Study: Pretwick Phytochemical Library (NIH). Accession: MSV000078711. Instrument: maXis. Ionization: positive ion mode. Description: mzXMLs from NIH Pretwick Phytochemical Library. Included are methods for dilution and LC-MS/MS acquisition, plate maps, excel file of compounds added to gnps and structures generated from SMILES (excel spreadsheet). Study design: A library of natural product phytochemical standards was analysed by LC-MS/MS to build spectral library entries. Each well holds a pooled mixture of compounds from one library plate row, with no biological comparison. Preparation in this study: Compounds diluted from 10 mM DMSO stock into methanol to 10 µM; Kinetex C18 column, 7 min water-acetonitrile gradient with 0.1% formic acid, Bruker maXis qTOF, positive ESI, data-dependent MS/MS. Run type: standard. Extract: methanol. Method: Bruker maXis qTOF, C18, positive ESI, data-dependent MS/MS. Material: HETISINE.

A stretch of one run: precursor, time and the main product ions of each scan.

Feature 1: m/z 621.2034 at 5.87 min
  220.9235	85
  274.0790	89
  279.7490	64
  337.0975	72
  338.8354	89
  392.2402	85
  418.8501	58
  423.1461	68
  442.8961	55
  457.9329	66
  489.1952	100
  513.0746	92
  603.7865	83
  619.3741	49

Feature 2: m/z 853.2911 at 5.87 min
  280.9620	82
  282.9371	78
  350.1537	69
  425.1136	98
  456.1288	93
  546.7589	73
  555.9091	100
  575.8979	73
  591.9222	93
  681.2361	71
  714.0952	71
  767.9950	87
  808.0057	76
  851.5104	73

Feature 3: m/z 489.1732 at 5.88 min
  222.9249	77
  271.0135	31
  277.0062	54
  307.1081	34
  323.2258	49
  323.7556	100
  375.3853	54
  385.1500	95
  399.1330	44
  419.1778	74
  421.1752	62
  431.0600	44
  437.1682	54
  437.1974	44

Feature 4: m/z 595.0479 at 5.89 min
  163.0735	41
  325.8863	86
  332.2224	86
  338.8209	95
  361.1623	91
  366.9154	64
  369.1490	100
  425.9760	11
  538.3912	57
  573.4219	80
  592.3777	41
  593.3276	59

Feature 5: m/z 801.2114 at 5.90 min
  175.0323	100
  175.9842	74
  287.9711	55
  359.1227	48
  371.1597	69
  402.7995	72
  408.8738	50
  416.8568	72
  488.5617	86
  537.1543	66
  537.3868	52
  550.8248	67
  590.2869	66
  595.3315	52

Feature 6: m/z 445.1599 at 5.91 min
  149.0465	75
  172.9084	47
  213.9883	49
  266.8388	53
  269.9755	67
  292.0753	67
  313.2031	67
  351.9919	100
  383.1795	84
  384.1463	75
  401.1749	92
  427.9330	47
  438.4420	35
  442.6738	45

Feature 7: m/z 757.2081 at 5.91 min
  164.9161	75
  175.0242	92
  185.0835	96
  199.0829	96
  230.1045	75
  231.0959	98
  265.9524	77
  284.8853	73
  294.2085	77
  328.0957	83
  336.0930	73
  349.8998	100
  632.9090	81
  653.8087	83

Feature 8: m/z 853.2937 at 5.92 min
  120.0008	56
  217.0093	74
  294.1027	79
  316.9372	60
  371.1546	56
  389.1831	63
  446.1941	100
  494.8633	77
  531.8666	63
  539.3978	66
  599.0807	61
  763.0878	68
  807.7674	63
  836.0679	68

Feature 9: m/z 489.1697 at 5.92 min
  145.0595	41
  165.0541	45
  253.9958	35
  319.2054	27
  361.0068	30
  365.1492	50
  370.1549	31
  372.7672	29
  383.1561	100
  401.1685	34
  419.1747	35
  447.3005	28
  482.1900	28
  486.8293	45

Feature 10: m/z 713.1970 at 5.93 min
  199.0996	66
  247.9201	69
  274.1380	61
  314.8889	63
  376.2103	62
  407.1780	100
  411.8935	59
  431.3775	70
  435.1599	58
  437.1883	61
  465.1670	61
  539.7951	68
  543.5054	58
  545.2560	61

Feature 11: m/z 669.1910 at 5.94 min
  141.0531	86
  155.0689	72
  156.9480	68
  227.1162	68
  244.1279	86
  271.0688	70
  303.1478	77
  313.3227	72
  343.1055	70
  361.0974	72
  407.1777	74
  419.2244	100
  521.2345	75
  597.3183	72

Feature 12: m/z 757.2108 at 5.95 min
  156.9432	85
  158.9618	96
  214.9413	100
  231.1774	94
  235.1037	74
  264.9563	76
  269.2009	74
  297.2271	83
  302.9988	76
  406.7711	80
  407.1947	83
  463.9573	78
  598.9002	74
  612.7439	78

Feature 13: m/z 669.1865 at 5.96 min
  127.0341	60
  154.0001	83
  220.9411	61
  271.1475	63
  294.0276	63
  296.8704	71
  311.9996	76
  332.1820	60
  332.2510	74
  347.1195	100
  403.8982	67
  452.0103	61
  527.4830	63
  625.3466	80

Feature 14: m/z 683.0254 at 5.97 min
  128.9525	14
  162.9285	15
  215.0639	15
  215.9083	18
  222.0726	14
  287.9741	20
  399.0291	14
  405.1595	23
  407.1823	100
  441.3055	15
  491.1027	14
  507.1541	14
  638.2885	13
  679.4635	33

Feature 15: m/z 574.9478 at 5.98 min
  107.9716	18
  109.0975	17
  167.0392	18
  171.0969	19
  176.8087	19
  195.1151	26
  207.0464	18
  220.0928	19
  240.9563	19
  290.2346	17
  299.0673	100
  300.0671	35
  321.1712	18
  343.4190	22

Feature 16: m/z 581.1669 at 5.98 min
  111.0415	73
  155.0750	72
  172.2077	89
  181.0696	80
  243.1300	100
  291.1169	73
  297.9207	62
  299.0623	69
  306.2677	83
  331.1722	75
  347.1671	75
  386.1852	72
  436.2152	70
  470.2505	62

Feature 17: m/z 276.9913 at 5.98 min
  151.1386	22
  165.0695	22
  177.0628	41
  178.0779	67
  180.0895	24
  191.0851	24
  193.0998	100
  202.0678	22
  205.0579	22
  212.0189	22
  221.0955	29
  247.2875	22
  249.0874	43
  250.0974	24

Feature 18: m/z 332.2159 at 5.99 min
  143.0077	31
  151.0774	22
  174.9215	35
  185.9808	26
  186.9239	23
  240.2679	100
  243.0524	19
  254.8751	17
  260.1256	29
  261.1088	22
  298.8042	18
  329.2033	31
  330.3129	21
  330.3563	22

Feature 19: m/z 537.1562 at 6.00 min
  127.0341	43
  154.0594	47
  156.0714	51
  171.0663	100
  186.0867	54
  302.1992	50
  332.1857	52
  387.1699	45
  414.7986	50
  468.1252	46
  480.2602	49
  505.8152	60
  506.1596	42
  515.3308	46

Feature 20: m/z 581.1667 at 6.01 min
  101.9329	96
  126.0579	85
  155.0665	74
  156.9483	72
  175.9549	79
  214.1281	100
  232.0984	81
  340.1627	77
  353.0344	89
  358.1574	96
  376.8902	98
  423.1867	79
  448.2438	79
  534.0813	79

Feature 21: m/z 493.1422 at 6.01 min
  151.1949	78
  155.0730	74
  163.0657	65
  218.0367	59
  243.1162	100
  254.9927	75
  258.0945	58
  262.0971	57
  335.1742	62
  357.1455	65
  371.1588	62
  386.1618	63
  401.1607	59
  419.1732	75

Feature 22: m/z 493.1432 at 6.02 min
  127.0364	64
  142.0596	70
  155.0665	67
  168.9740	67
  234.0096	67
  241.9429	63
  244.1263	63
  289.1575	72
  291.0151	62
  357.1423	100
  365.1352	67
  383.1624	68
  397.2303	80
  423.2400	67

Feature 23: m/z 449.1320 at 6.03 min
  156.1291	76
  275.1738	89
  277.0026	96
  304.0149	78
  305.0395	74
  323.2148	85
  337.1614	100
  351.1342	78
  383.1457	94
  383.2030	83
  394.1541	78
  403.1787	87
  420.1094	81
  423.1541	81

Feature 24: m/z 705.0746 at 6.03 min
  179.2092	34
  213.0054	42
  323.1718	30
  357.1445	100
  359.1542	35
  371.1617	81
  371.4466	32
  373.1709	30
  374.1514	31
  394.3200	31
  402.1842	38
  546.3584	30
  553.1155	29
  685.1685	28

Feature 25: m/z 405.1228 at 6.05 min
  107.9614	65
  196.0479	55
  197.0133	78
  199.0045	71
  238.2763	29
  253.8153	75
  283.2487	67
  289.0529	45
  322.8217	78
  324.2608	41
  359.1646	100
  387.1525	29

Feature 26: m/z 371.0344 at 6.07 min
  100.1138	100
  117.0627	72
  125.1658	52
  142.1567	80
  146.9378	75
  173.8992	37
  213.0578	57
  221.8890	57
  243.2203	42
  254.0721	61
  268.2714	69
  282.2780	48
  283.2586	51
  324.3323	35

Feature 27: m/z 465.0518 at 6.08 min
  119.0934	46
  148.9786	39
  168.9198	55
  183.1124	49
  228.0052	38
  229.0251	45
  255.0279	51
  265.0344	47
  278.9373	41
  355.2220	51
  365.1522	38
  366.0808	38
  401.1665	48
  419.1690	100

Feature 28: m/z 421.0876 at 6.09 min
  97.9181	23
  146.9821	90
  147.0220	22
  158.9292	24
  191.7932	21
  203.0439	37
  221.0507	32
  241.1632	22
  272.1183	22
  277.1183	27
  321.1417	100
  331.2140	28
  336.9325	22
  377.2610	33

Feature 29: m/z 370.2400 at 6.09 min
  100.1133	39
  101.1166	9
  106.0753	9
  115.9754	11
  142.1586	100
  143.1614	9
  149.0318	11
  167.1368	9
  173.0706	10
  202.1794	37
  203.1811	9
  228.9043	9
  315.3233	9
  354.1682	10

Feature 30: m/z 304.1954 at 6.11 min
  206.1880	42
  212.2390	100
  246.0932	27
  274.9161	38
  297.1378	37
  302.2889	41

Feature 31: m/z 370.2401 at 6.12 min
  100.1115	42
  100.1324	11
  101.1146	10
  142.1023	12
  142.1590	100
  143.1672	13
  146.1209	10
  181.0871	10
  186.9157	12
  192.0745	9
  202.1829	23
  203.1869	11
  270.0442	11
  325.3938	10

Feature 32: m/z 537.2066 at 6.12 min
  107.9654	96
  135.0044	57
  236.9384	100
  243.0338	77
  276.9661	68
  285.0129	74
  309.0399	72
  357.1448	83
  362.1497	77
  371.1597	81
  394.8536	83
  419.1674	83
  442.1756	81
  475.2964	45

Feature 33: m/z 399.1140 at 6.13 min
  119.0890	35
  129.0475	35
  154.9549	40
  192.9997	43
  195.0373	45
  218.9575	39
  283.2617	100
  296.2931	38
  309.2845	31
  333.2275	31
  339.2052	35
  357.1530	69
  381.2029	31

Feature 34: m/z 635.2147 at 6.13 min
  162.9386	59
  203.0252	51
  269.1063	50
  304.8517	70
  315.1927	59
  357.1461	66
  371.1686	68
  372.1718	100
  411.1906	59
  419.1960	50
  423.1334	72
  479.3402	61
  516.1940	55
  602.2268	51

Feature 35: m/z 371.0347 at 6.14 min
  100.1111	34
  101.1167	30
  111.8926	30
  136.9191	27
  142.1598	100
  143.1551	30
  144.1668	26
  200.0530	34
  202.1799	27
  235.9684	30
  274.2272	26
  324.3171	65
  325.3330	49
  345.2090	30

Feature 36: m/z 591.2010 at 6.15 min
  107.9593	58
  146.0561	51
  159.0498	45
  255.1995	46
  365.1462	62
  371.1692	100
  372.1490	43
  373.1595	66
  417.4581	45
  435.0524	43
  461.1028	54
  463.1050	50
  471.0669	57
  497.1020	49

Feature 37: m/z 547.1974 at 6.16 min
  145.8853	59
  166.9621	90
  173.0813	71
  189.0881	66
  209.0503	71
  237.8217	100
  256.0109	66
  279.0669	67
  282.1576	67
  333.7948	71
  347.1545	55
  443.1725	55
  499.9327	79
  544.0908	55

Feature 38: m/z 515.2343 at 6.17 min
  102.8533	32
  143.0184	63
  209.9606	48
  238.1072	43
  250.1723	21
  255.9536	38
  317.8132	43
  335.2509	45
  371.1584	100
  375.2655	25
  409.0749	27
  426.7812	26
  473.3202	32
  511.8535	31

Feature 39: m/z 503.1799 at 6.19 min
  119.0869	90
  205.9141	84
  234.9942	90
  247.2252	100
  383.1463	82
  397.1671	76
  419.1761	86
  433.1948	74
  450.9494	78
  477.2428	82
  497.3286	76
  500.3557	78
  501.2777	80
  501.4070	96

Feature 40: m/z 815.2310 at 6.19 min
  123.8511	54
  201.1016	58
  218.9254	62
  231.0658	56
  299.8789	50
  343.1281	75
  346.8544	57
  371.1592	67
  400.9680	49
  440.1569	82
  498.3677	64
  537.3845	100
  538.3911	57
  693.2521	60

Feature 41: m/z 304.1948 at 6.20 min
  105.9322	25
  108.0814	33
  200.8674	26
  203.0793	19
  204.0853	21
  212.2358	20
  218.1035	32
  230.0975	77
  231.0918	27
  257.0749	29
  258.0531	27
  258.0928	100
  283.1883	25
  288.1331	21

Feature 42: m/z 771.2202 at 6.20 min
  116.1300	82
  129.9853	59
  156.9509	66
  202.0766	64
  226.9576	100
  247.0531	74
  318.0156	67
  328.9438	62
  419.1883	60
  477.1167	62
  514.0038	56
  545.1174	66
  605.7003	63
  705.6163	67

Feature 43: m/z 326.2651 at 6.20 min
  98.9866	54
  143.0745	100
  146.1283	47
  151.0825	54
  159.0072	54
  183.0881	53
  186.2207	77
  187.2249	40
  207.0838	63
  207.9526	94
  213.9536	46
  240.1818	46
  315.8843	7
  320.6653	41

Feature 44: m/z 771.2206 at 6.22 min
  181.0526	80
  183.1044	97
  200.1010	73
  227.1227	100
  308.9560	73
  315.1014	93
  357.1529	69
  371.1588	75
  439.2807	64
  593.2646	75
  676.0361	69
  687.6097	63
  752.9188	76
  769.2922	80

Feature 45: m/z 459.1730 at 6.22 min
  176.9466	49
  177.1293	59
  199.1028	49
  243.0063	66
  252.7479	55
  254.9836	76
  275.1742	59
  282.0776	46
  283.7883	49
  364.1339	49
  371.6887	55
  372.1745	100
  397.1157	58
  457.2690	68

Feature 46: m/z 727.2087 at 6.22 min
  102.8837	55
  200.0982	55
  274.1319	61
  318.9570	84
  332.1844	70
  363.1168	61
  371.1541	64
  383.0944	58
  399.1852	57
  468.8927	70
  523.6556	67
  531.3351	66
  641.3772	100
  652.8633	66

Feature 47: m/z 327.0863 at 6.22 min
  126.9827	64
  133.8715	9
  145.0046	100
  186.2196	67
  227.9453	60
  309.1415	53

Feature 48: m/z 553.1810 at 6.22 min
  170.0781	34
  226.7569	49
  241.2379	33
  256.9738	48
  371.1505	37
  383.1567	50
  384.1547	30
  399.1768	48
  431.7050	32
  442.0842	40
  483.2095	39
  550.4000	31
  551.1016	30
  551.3556	100

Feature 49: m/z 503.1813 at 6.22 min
  149.9837	72
  204.1416	85
  233.0883	85
  258.9909	83
  259.0838	79
  301.1591	83
  365.1372	77
  371.1862	87
  381.1102	77
  403.3590	92
  422.1317	70
  424.1378	87
  430.1185	85
  467.8116	100

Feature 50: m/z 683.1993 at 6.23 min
  129.9809	65
  227.0297	81
  304.9634	63
  307.1047	75
  324.8453	72
  335.0981	72
  371.1638	100
  372.1700	82
  383.8817	65
  419.2007	66
  555.8109	63
  556.8718	71
  611.3663	65
  679.4645	99

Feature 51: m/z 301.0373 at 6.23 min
  117.0649	8
  178.0709	8
  202.9178	9
  204.0858	14
  214.0751	8
  214.9562	8
  215.0687	9
  219.0635	9
  229.0889	14
  230.0968	100
  230.1733	9
  258.0907	69
  274.0824	10
  292.9266	11

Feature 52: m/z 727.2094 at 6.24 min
  140.0788	88
  142.0526	83
  188.9924	72
  209.0389	69
  213.1015	78
  214.1254	72
  220.9709	83
  287.1307	74
  371.1660	76
  399.1656	72
  456.4223	72
  509.1288	93
  641.3450	100
  683.3262	78

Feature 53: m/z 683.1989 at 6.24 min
  134.9884	76
  141.9554	75
  155.0766	87
  183.0989	63
  216.0958	84
  243.1179	66
  382.8800	63
  405.1717	66
  446.2072	100
  467.8674	66
  549.1864	63
  597.3380	96
  599.3152	76
  681.5065	64

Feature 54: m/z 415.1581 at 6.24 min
  151.8467	33
  204.9898	40
  251.1808	37
  259.9911	32
  285.1141	83
  285.1645	77
  290.8898	52
  297.2824	52
  324.3217	57
  335.0652	57
  364.9584	100
  371.1659	98
  372.1607	65
  413.0862	90

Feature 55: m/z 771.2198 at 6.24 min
  201.1130	77
  226.9433	75
  322.9110	75
  359.1566	85
  359.8661	83
  364.9242	100
  368.8163	63
  389.1718	63
  419.2191	98
  446.7544	92
  493.1564	65
  501.1397	90
  537.2465	85
  713.7073	96

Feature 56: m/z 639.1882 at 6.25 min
  111.0441	86
  118.1181	74
  135.0056	84
  189.8936	79
  202.0851	81
  214.1196	98
  251.1115	100
  271.1577	79
  296.9977	78
  298.2440	74
  302.1372	78
  363.9857	74
  543.9240	88
  553.2885	74

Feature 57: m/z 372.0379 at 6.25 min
  114.0908	100
  142.1618	66
  172.1139	81
  193.0717	79
  193.1825	72
  213.1451	92
  229.1849	74
  255.2314	92
  261.1284	89
  283.2721	77
  289.2085	87
  336.3160	74
  344.4193	96
  348.2570	70

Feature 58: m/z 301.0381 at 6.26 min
  139.0465	40
  148.9664	24
  163.0073	25
  186.9267	22
  215.0699	25
  216.0634	29
  228.0712	33
  229.0883	20
  230.0953	100
  240.2248	17
  258.0882	53
  258.9522	8
  267.0177	16

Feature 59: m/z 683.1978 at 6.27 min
  170.0858	73
  182.1547	73
  200.1008	100
  233.0728	86
  262.1068	89
  302.1508	73
  337.1010	73
  419.1799	79
  468.9138	69
  477.2512	71
  487.1634	77
  507.2888	69
  679.4586	100
  681.4332	81

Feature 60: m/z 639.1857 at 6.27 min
  171.0582	30
  188.0631	35
  199.0801	31
  209.1165	38
  271.1486	33
  288.1465	33
  347.1805	36
  359.2545	32
  365.1939	34
  371.1667	34
  375.2000	35
  432.7638	39
  553.3020	100
  554.3062	75

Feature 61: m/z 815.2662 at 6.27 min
  176.9702	6
  276.9464	5
  434.8074	5
  506.1329	5
  522.8493	7
  537.1862	5
  537.3199	8
  537.3940	100
  538.0906	5
  538.3952	43
  539.3961	14
  540.3928	9
  581.1491	6
  603.2239	5

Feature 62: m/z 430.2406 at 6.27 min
  102.0917	11
  149.1341	12
  155.0517	13
  185.1540	10
  257.3054	10
  306.8149	10
  310.8828	10
  310.9881	15
  311.2939	100
  312.2927	30
  313.3103	14
  314.3137	11
  324.3282	21
  387.1404	11

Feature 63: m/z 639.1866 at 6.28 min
  121.0167	56
  162.1039	52
  171.0422	45
  173.0759	44
  186.0901	47
  199.0987	78
  215.0873	48
  243.1161	80
  288.1464	45
  303.1444	46
  553.2816	100
  553.3104	73
  605.6164	45
  633.1750	50

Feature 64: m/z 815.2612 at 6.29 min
  158.9602	13
  283.2550	10
  301.1409	10
  385.1846	13
  453.1070	9
  522.6898	9
  535.9227	9
  536.4435	10
  536.7293	15
  537.3953	100
  538.3988	41
  539.3914	21
  540.4105	15
  570.3085	9

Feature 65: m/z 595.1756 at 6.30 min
  155.0659	53
  167.0495	30
  170.0961	31
  171.0628	42
  176.0659	30
  243.1195	86
  248.2024	34
  279.9420	37
  287.1573	42
  296.1611	32
  392.9460	34
  399.4508	33
  446.7957	31
  509.2654	100

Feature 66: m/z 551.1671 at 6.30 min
  127.0375	56
  142.0620	37
  171.0527	37
  186.0841	47
  199.0942	40
  233.1063	40
  259.1220	43
  321.0145	38
  365.3651	36
  370.2049	42
  427.2047	36
  460.3593	39
  465.2529	100
  534.3438	49

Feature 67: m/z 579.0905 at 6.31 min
  144.0808	17
  188.9430	12
  206.1740	12
  239.8764	14
  297.2479	11
  301.1388	100
  302.1431	14
  303.1515	11
  320.1734	16
  372.7827	11
  421.1055	14
  423.2033	12
  423.9898	11
  576.7529	12

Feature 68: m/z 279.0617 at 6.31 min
  121.0291	38
  121.0650	3
  122.0312	12
  149.0243	100
  149.0733	6
  150.0293	22
  152.9498	8
  153.9631	8
  166.0350	13
  169.9690	8
  173.9621	10
  204.0476	10
  214.0117	10

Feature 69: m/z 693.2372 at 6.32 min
  156.9509	70
  177.1106	84
  372.1671	72
  374.8838	100
  375.1074	67
  413.1668	70
  416.8849	74
  493.2267	77
  513.1105	82
  525.2921	70
  541.3736	75
  559.6458	67
  601.6802	88
  632.2191	65

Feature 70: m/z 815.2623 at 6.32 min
  301.1457	19
  320.3729	22
  357.1583	20
  362.2332	18
  477.4556	19
  479.3231	17
  513.0564	20
  516.0813	18
  537.3958	100
  538.3925	28
  553.1062	24
  577.3505	20
  639.3855	22
  722.3732	18

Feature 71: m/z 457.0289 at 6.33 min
  201.0918	13
  255.0640	12
  309.1106	11
  323.0903	8
  351.0861	11
  365.1744	9
  369.0979	19
  379.1519	22
  380.1560	9
  397.1628	70
  398.1669	18
  421.1634	100
  422.1671	34
  439.1784	9

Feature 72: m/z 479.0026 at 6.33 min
  240.0860	55
  250.2789	32
  270.0705	32
  310.0832	44
  391.2788	44
  393.1722	68
  397.1668	32
  405.0977	38
  417.1637	75
  435.1764	100
  436.1907	56
  436.2944	38
  442.1842	36
  461.1590	80

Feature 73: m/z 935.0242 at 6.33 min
  405.0906	3
  417.1645	3
  435.1761	49
  436.1823	10
  437.1780	3
  457.1827	2
  461.1565	31
  462.1591	8
  463.1593	3
  479.1665	100
  480.1671	30
  481.1741	4
  497.1717	3
  537.3872	3

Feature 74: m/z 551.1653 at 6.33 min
  111.0421	62
  155.0706	72
  156.0669	54
  170.0883	47
  186.0841	54
  223.0852	49
  250.7613	52
  271.1476	46
  293.1274	48
  303.1421	100
  366.4348	58
  427.2335	51
  524.4570	68
  530.0049	55

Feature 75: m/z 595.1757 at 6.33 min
  184.1101	86
  215.0876	79
  243.1550	78
  263.0098	70
  266.0007	83
  303.8831	79
  321.1107	100
  375.1960	76
  409.1512	75
  435.8248	71
  439.0926	84
  457.1706	71
  509.2831	71
  545.8516	78

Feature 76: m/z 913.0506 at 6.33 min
  369.0951	11
  371.1882	12
  395.1830	6
  397.1638	37
  398.1662	8
  413.1958	16
  421.1630	42
  422.1642	11
  423.1652	6
  439.1729	37
  440.1798	13
  457.1847	100
  458.1858	28
  459.1923	6

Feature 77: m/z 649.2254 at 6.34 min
  135.0091	65
  219.0902	56
  288.9139	65
  304.1538	59
  367.1057	72
  375.9944	67
  421.2607	68
  428.3903	58
  433.8327	57
  481.2728	100
  483.2703	49
  556.1482	68
  561.2336	49
  645.2265	77

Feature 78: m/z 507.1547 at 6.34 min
  111.0395	70
  143.0744	72
  171.0611	91
  221.0802	70
  287.1541	70
  299.0246	62
  325.1786	69
  343.0541	61
  357.6831	66
  397.1648	61
  399.4389	64
  421.2266	66
  505.3086	68
  505.3390	100

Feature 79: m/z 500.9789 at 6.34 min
  231.1746	35
  274.1711	43
  310.1007	42
  311.8380	51
  369.7876	41
  377.1067	36
  393.1695	100
  394.1639	59
  394.6561	42
  395.1680	59
  413.1662	36
  414.1892	45
  417.1612	45
  452.0571	36

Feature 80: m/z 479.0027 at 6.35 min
  190.7775	17
  245.0733	17
  270.0996	18
  287.1167	20
  357.1371	19
  393.1595	26
  399.1482	19
  405.0954	16
  418.1614	17
  435.1769	100
  436.1817	21
  461.1400	33
  462.1553	18
  477.2855	19

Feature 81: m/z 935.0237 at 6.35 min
  405.0986	5
  406.1033	3
  435.1764	36
  436.1774	9
  457.1818	3
  459.1815	2
  461.1543	26
  462.1572	11
  463.1614	2
  479.0679	2
  479.1671	100
  480.1676	29
  481.1734	10
  537.4005	2

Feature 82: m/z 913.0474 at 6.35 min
  311.1282	8
  369.0957	17
  371.1735	9
  395.1828	8
  397.1623	43
  398.1684	9
  399.1671	12
  413.1987	19
  421.1624	53
  422.1659	20
  439.1725	57
  440.1775	11
  457.1852	100
  458.1912	35

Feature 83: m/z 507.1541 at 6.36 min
  112.0546	58
  127.0363	86
  139.8643	52
  155.0688	100
  208.0068	47
  243.1172	48
  296.1300	56
  376.9904	51
  382.1086	53
  419.5055	47
  421.2190	94
  425.1253	52
  431.1129	53
  443.1929	54

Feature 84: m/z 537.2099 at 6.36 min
  139.0464	48
  193.9353	64
  224.0730	49
  225.1110	58
  236.2158	52
  272.1446	52
  285.7121	62
  291.0575	51
  306.1874	55
  406.0769	48
  419.2406	64
  421.1622	100
  436.1859	57
  479.1570	45

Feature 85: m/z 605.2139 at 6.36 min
  129.9897	66
  135.0043	69
  238.0885	70
  285.0934	67
  317.1107	98
  325.2790	84
  343.2308	84
  395.1943	66
  417.7504	66
  435.0435	70
  479.1614	66
  509.4467	78
  537.3875	100
  603.0474	70

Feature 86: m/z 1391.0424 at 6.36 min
  166.9619	16
  327.1732	17
  329.3982	16
  340.8235	16
  371.1647	27
  372.1687	22
  405.1069	21
  461.1606	24
  479.1638	100
  480.1708	29
  482.4476	20
  505.2552	16
  507.1404	18
  781.6833	17

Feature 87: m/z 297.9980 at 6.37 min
  191.0845	46
  205.0607	48
  207.0795	69
  209.1008	36
  219.0812	43
  223.1445	38
  234.0994	40
  237.0639	38
  249.1268	45
  250.1347	77
  253.0835	52
  266.0868	61
  267.1012	38
  278.1250	100

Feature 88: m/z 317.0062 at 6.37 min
  111.1191	75
  120.9904	75
  175.0400	100
  176.8986	89
  181.0469	93
  192.9744	67
  204.0446	96
  221.0860	89
  244.0805	67
  245.1108	87
  252.0581	84
  254.9672	71
  278.0701	95
  315.1291	95

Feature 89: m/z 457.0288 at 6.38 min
  201.0922	10
  235.0972	10
  255.0611	13
  287.1311	9
  299.0951	9
  309.1145	10
  369.0956	21
  371.1772	12
  379.1498	16
  393.1698	10
  397.1619	56
  398.1680	15
  421.1624	100
  422.1639	19

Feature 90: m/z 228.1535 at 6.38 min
  130.1236	41
  146.0271	37
  158.0271	52
  163.0301	100
  166.9259	38
  167.0546	36
  172.0145	42
  181.0335	37
  182.1062	37
  187.0463	49
  190.0689	37
  191.0855	34
  197.1079	38
  219.0105	35

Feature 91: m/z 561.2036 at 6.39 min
  246.0559	86
  252.1498	78
  257.7236	76
  259.1218	75
  284.0695	86
  285.0767	98
  368.0327	92
  399.1642	78
  413.1462	73
  436.1736	73
  482.2947	92
  487.2333	71
  497.8429	100
  502.9272	82
